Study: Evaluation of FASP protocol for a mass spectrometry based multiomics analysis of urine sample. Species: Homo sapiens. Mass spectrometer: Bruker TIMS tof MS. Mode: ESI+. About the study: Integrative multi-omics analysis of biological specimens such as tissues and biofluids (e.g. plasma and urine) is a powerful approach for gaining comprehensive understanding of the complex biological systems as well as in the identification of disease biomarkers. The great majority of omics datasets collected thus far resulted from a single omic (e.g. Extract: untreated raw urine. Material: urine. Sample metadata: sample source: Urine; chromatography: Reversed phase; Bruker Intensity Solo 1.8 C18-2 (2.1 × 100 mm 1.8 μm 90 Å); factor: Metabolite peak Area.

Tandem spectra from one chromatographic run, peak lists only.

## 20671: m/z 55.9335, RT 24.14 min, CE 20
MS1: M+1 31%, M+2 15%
m_z: [55.934, 52.617, 50.673, 42.694]
relInt: [100, 12, 12, 12]

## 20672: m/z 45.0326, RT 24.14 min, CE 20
m_z: [43.063]
relInt: [100]

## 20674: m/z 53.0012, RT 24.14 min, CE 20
m_z: [51.144]
relInt: [100]

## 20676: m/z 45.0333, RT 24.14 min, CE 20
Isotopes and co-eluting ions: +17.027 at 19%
m_z: [45.016, 44.083]
relInt: [100, 38]

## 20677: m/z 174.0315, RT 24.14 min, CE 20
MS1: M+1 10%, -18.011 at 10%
m_z: [129.917, 128.032, 110.049, 56.933]
relInt: [28, 28, 28, 100]

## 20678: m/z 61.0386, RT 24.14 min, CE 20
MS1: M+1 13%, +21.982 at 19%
m_z: [52.617, 49.032, 47.679, 40.455]
relInt: [100, 100, 100, 100]

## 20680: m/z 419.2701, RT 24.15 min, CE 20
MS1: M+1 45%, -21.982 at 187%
m_z: [419.270, 387.160, 359.758, 359.090, 301.020, 262.319, 254.949, 254.836, 207.893, 201.088, 195.137, 183.184, 108.037, 105.998, 69.978, 69.965, 57.049]
relInt: [100, 7, 7, 17, 7, 7, 27, 23, 7, 27, 7, 7, 7, 7, 7, 7, 7]

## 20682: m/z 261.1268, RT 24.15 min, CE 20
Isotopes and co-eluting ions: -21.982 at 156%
m_z: [261.124, 252.935, 245.787, 228.898, 205.214, 183.084, 135.947, 91.051, 74.988, 56.941, 55.933]
relInt: [100, 7, 7, 7, 7, 7, 7, 7, 7, 23, 27]

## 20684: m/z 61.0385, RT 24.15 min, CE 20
m_z: [50.944, 44.366]
relInt: [100, 100]

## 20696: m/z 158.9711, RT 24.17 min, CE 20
m_z: [123.063, 82.971, 80.114, 59.051, 56.941, 44.059, 44.015, 43.054]
relInt: [5, 5, 5, 25, 100, 5, 31, 39]

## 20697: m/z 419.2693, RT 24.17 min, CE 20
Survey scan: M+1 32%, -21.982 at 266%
m_z: [419.268, 407.320, 391.340, 376.851, 375.881, 360.764, 345.694, 344.923, 340.848, 319.924, 283.095, 271.916, 258.095, 254.307, 243.761, 241.255, 239.118, 235.181, 209.089, 142.057, 108.103, 96.904]
relInt: [100, 21, 21, 21, 21, 21, 21, 21, 21, 21, 21, 21, 21, 21, 21, 21, 98, 21, 21, 79, 21, 21]

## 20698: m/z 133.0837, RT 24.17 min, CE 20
m_z: [120.851, 112.113, 105.917, 45.033]
relInt: [10, 10, 10, 100]

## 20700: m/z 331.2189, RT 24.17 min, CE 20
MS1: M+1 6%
m_z: [331.220, 245.957, 242.957, 207.904, 194.985, 192.936, 192.898, 192.042, 184.941, 178.918, 168.918, 166.136, 163.997, 160.906, 132.901, 131.976, 100.855, 90.862, 66.074]
relInt: [100, 38, 23, 24, 33, 33, 30, 15, 29, 23, 42, 6, 30, 38, 30, 19, 6, 6, 6]

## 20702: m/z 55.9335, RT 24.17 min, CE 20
m_z: [55.933, 47.982]
relInt: [100, 39]

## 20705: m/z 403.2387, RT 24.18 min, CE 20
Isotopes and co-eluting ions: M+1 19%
m_z: [403.239, 380.349, 375.199, 313.299, 309.212, 272.824, 255.227, 246.831, 244.291, 227.948, 208.161, 204.831, 202.150, 188.783, 185.055, 162.846, 160.961, 150.053, 45.045]
relInt: [100, 10, 10, 40, 10, 10, 43, 36, 10, 40, 10, 43, 10, 10, 38, 10, 29, 43, 10]

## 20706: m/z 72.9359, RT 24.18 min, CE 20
m_z: [56.773, 55.933, 44.822, 44.586, 42.476, 41.926]
relInt: [24, 100, 24, 24, 24, 24]

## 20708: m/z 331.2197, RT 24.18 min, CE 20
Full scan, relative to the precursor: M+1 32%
m_z: [331.220, 313.268, 273.035, 273.019, 254.999, 241.958, 239.240, 233.896, 210.001, 208.955, 183.951, 178.917, 174.033, 159.018, 157.022, 156.020, 151.922, 150.912, 149.922, 148.988, 134.889, 132.910, 129.971, 90.946, 56.065, 55.934, 55.053, 51.918]
relInt: [100, 47, 18, 41, 43, 25, 27, 43, 32, 48, 35, 43, 20, 10, 46, 30, 63, 46, 56, 35, 60, 19, 48, 51, 10, 45, 57, 10]

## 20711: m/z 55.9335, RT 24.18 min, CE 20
m_z: [55.933, 44.351, 43.129, 43.063]
relInt: [100, 8, 8, 8]

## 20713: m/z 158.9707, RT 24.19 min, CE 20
m_z: [141.202, 135.225, 133.017, 102.618, 101.513, 85.479, 68.503, 57.648, 57.429, 56.944, 55.934, 55.268, 54.524, 49.520, 46.555]
relInt: [7, 7, 7, 7, 7, 7, 7, 7, 7, 100, 33, 7, 7, 7, 7]

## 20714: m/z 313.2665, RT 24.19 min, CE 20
m_z: [301.980, 277.072, 247.998, 245.177, 204.854, 204.117, 203.179, 194.992, 168.086, 153.112, 132.901, 125.977, 104.027, 97.897, 85.103, 83.059, 55.915]
relInt: [18, 88, 18, 18, 18, 18, 18, 58, 18, 18, 68, 18, 18, 18, 100, 18, 18]

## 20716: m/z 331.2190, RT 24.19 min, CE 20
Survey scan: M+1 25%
m_z: [331.217, 288.030, 240.084, 227.946, 225.102, 220.904, 210.943, 197.944, 178.914, 151.917, 150.910, 150.880, 149.989, 144.886, 134.898, 133.914, 132.899, 129.971, 123.114, 120.958, 103.895, 99.092, 93.910, 93.068, 55.990, 55.934, 54.969, 41.043]
relInt: [100, 24, 5, 19, 5, 5, 22, 27, 33, 16, 32, 5, 5, 24, 22, 29, 18, 14, 39, 16, 5, 5, 5, 21, 5, 36, 5, 13]

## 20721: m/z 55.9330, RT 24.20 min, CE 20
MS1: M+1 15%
m_z: [55.935, 45.110, 41.931, 40.359]
relInt: [100, 27, 27, 27]

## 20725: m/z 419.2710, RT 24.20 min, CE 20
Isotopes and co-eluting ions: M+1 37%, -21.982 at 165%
m_z: [419.272, 395.399, 388.280, 366.395, 346.893, 340.755, 332.216, 272.865, 249.031, 220.082, 213.198, 189.977, 168.804, 138.135, 101.855, 58.040]
relInt: [100, 30, 30, 30, 33, 30, 73, 30, 30, 30, 30, 30, 30, 30, 30, 30]

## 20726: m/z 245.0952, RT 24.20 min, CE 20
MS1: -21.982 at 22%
m_z: [238.218, 198.945, 188.062, 159.065, 126.939, 98.984, 55.934, 53.939, 49.917, 43.057, 42.042]
relInt: [13, 26, 13, 13, 13, 55, 64, 13, 13, 100, 67]

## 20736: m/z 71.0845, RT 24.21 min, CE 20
m_z: [55.934, 55.352, 53.938, 43.539, 41.875]
relInt: [100, 15, 40, 15, 15]

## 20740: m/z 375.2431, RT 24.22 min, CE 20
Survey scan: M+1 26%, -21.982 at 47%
m_z: [375.243, 372.919, 345.039, 322.976, 318.725, 317.953, 268.133, 260.883, 251.099, 236.008, 217.007, 216.238, 118.869, 63.089]
relInt: [100, 2, 2, 2, 2, 3, 5, 11, 2, 4, 2, 2, 2, 2]

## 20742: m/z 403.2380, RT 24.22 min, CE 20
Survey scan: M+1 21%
m_z: [403.242, 392.136, 383.716, 363.953, 361.965, 357.372, 351.681, 307.975, 305.679, 299.933, 292.217, 288.692, 287.939, 286.144, 269.764, 198.781, 192.132, 182.874, 150.078, 150.043, 143.919, 57.071]
relInt: [100, 12, 12, 12, 12, 12, 12, 12, 12, 40, 51, 12, 12, 37, 12, 12, 12, 12, 12, 12, 12, 69]

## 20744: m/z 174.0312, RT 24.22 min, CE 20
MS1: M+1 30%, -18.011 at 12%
m_z: [163.537, 158.368, 152.242, 132.799, 126.092, 117.746, 96.743, 63.479, 63.000, 57.687, 56.546, 49.396, 48.237]
relInt: [50, 50, 50, 50, 50, 50, 50, 50, 100, 50, 50, 50, 50]

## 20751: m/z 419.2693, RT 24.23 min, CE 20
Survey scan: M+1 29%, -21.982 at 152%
m_z: [419.269, 380.963, 375.266, 353.827, 338.172, 321.064, 316.054, 281.928, 270.317, 233.103, 227.754, 205.902, 165.941, 161.020, 148.833, 91.859, 61.038]
relInt: [100, 6, 6, 17, 6, 6, 6, 34, 6, 6, 6, 28, 6, 6, 6, 6, 40]

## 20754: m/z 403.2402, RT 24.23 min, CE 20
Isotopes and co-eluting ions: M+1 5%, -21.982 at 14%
m_z: [403.238, 397.007, 340.865, 338.785, 284.994, 277.103, 272.980, 272.795, 263.813, 251.019, 230.270, 225.279, 179.085, 114.910, 100.855, 48.953, 44.975]
relInt: [100, 14, 54, 14, 49, 48, 14, 14, 14, 14, 14, 14, 14, 14, 14, 14, 14]

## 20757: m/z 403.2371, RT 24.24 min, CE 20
m_z: [403.240, 392.934, 383.322, 363.024, 332.884, 322.908, 319.716, 300.927, 297.027, 271.714, 245.775, 239.753, 161.166, 112.977, 95.130, 72.901, 62.015, 57.037]
relInt: [72, 13, 13, 13, 32, 13, 13, 33, 55, 13, 13, 13, 13, 13, 13, 13, 13, 100]

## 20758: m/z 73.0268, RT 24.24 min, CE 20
m_z: [70.273, 65.501, 59.157, 55.932, 52.326, 49.560, 47.237]
relInt: [15, 15, 15, 100, 15, 15, 15]

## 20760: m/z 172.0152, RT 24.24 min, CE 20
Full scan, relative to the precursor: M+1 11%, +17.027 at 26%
m_z: [164.197, 86.119, 67.922, 54.000]
relInt: [100, 100, 100, 100]

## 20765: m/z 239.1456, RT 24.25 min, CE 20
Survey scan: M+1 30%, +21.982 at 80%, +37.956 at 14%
m_z: [224.224, 213.147, 173.211, 171.165, 137.128, 71.054, 66.069, 56.943, 45.044, 45.033, 42.995]
relInt: [4, 4, 4, 4, 9, 4, 4, 12, 21, 100, 11]

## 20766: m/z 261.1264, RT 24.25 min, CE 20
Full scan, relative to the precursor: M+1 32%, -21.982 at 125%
m_z: [261.126, 257.777, 215.164, 209.872, 176.052, 171.803, 135.115, 130.978, 83.944, 83.083, 55.940]
relInt: [51, 9, 10, 34, 10, 9, 47, 100, 9, 56, 47]

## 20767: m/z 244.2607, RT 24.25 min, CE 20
m_z: [187.115, 156.806, 138.947, 88.058, 58.073, 58.063, 45.010]
relInt: [23, 23, 100, 23, 90, 28, 23]

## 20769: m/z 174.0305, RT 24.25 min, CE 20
m_z: [168.188, 164.078, 161.933, 134.896, 133.951, 96.080]
relInt: [27, 27, 27, 27, 100, 27]

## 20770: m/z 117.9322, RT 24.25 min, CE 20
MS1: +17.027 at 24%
m_z: [96.064, 92.527, 84.216, 56.941, 55.118, 54.300, 44.729]
relInt: [26, 26, 26, 100, 26, 26, 26]

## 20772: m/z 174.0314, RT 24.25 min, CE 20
m_z: [159.018, 84.010, 58.002, 40.058]
relInt: [100, 81, 13, 13]

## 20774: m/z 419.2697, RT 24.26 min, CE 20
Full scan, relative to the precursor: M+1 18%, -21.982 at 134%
m_z: [419.268, 415.968, 405.780, 333.948, 324.158, 321.805, 315.920, 304.345, 275.160, 201.813, 187.873, 170.820, 60.977, 46.937]
relInt: [100, 6, 6, 17, 6, 6, 6, 6, 6, 6, 6, 6, 6, 6]

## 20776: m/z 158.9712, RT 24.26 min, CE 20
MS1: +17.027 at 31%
m_z: [121.126, 112.020, 56.941, 41.954]
relInt: [7, 44, 100, 7]

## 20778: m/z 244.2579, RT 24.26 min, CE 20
m_z: [235.193, 220.068, 199.944, 185.900, 185.108, 161.885, 155.976, 140.175, 124.044, 120.013, 91.908, 55.933, 47.912, 43.054]
relInt: [20, 95, 20, 100, 20, 20, 95, 20, 20, 20, 20, 68, 20, 98]

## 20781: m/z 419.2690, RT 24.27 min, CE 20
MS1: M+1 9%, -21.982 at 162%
m_z: [381.454, 330.871, 326.040, 323.140, 314.887, 313.363, 299.217, 297.341, 253.190, 242.110, 238.293, 227.782, 219.164, 200.853, 194.920, 192.110, 169.860, 159.018, 142.058, 138.978, 111.114, 68.991]
relInt: [15, 15, 15, 82, 15, 15, 95, 15, 15, 15, 15, 16, 15, 100, 15, 58, 40, 15, 73, 37, 15, 15]

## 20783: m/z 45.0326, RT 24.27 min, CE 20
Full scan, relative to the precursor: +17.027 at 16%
m_z: [43.485]
relInt: [100]

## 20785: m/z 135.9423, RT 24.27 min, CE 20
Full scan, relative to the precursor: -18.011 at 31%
m_z: [106.436, 105.023, 96.932, 81.467, 76.310, 55.932, 44.772]
relInt: [16, 16, 16, 16, 16, 100, 16]

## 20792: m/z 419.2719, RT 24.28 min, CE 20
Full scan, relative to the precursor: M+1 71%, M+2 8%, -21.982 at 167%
m_z: [419.271, 414.354, 398.304, 389.849, 388.156, 382.412, 362.916, 341.687, 259.203, 231.239, 211.146, 201.204, 190.925, 173.066, 106.147]
relInt: [100, 15, 15, 15, 15, 15, 15, 15, 57, 15, 15, 15, 39, 15, 15]

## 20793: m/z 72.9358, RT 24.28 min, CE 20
m_z: [72.937, 63.827, 55.934, 54.256, 50.904, 46.395, 46.384]
relInt: [51, 13, 100, 13, 13, 13, 13]

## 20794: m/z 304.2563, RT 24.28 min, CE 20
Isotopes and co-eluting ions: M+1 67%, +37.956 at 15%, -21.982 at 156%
m_z: [304.257, 285.236, 276.936, 248.971, 245.019, 226.276, 153.903, 123.946, 44.013, 43.053]
relInt: [59, 13, 13, 74, 13, 13, 13, 63, 100, 51]

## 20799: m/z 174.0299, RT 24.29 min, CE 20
m_z: [145.128, 142.132, 64.008, 55.936]
relInt: [18, 18, 18, 100]

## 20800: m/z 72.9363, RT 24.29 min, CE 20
m_z: [56.811, 56.056, 55.934, 48.974, 43.148, 42.032, 42.003]
relInt: [11, 11, 100, 11, 11, 11, 11]

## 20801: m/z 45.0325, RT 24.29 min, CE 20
m_z: [43.460, 40.144]
relInt: [100, 100]
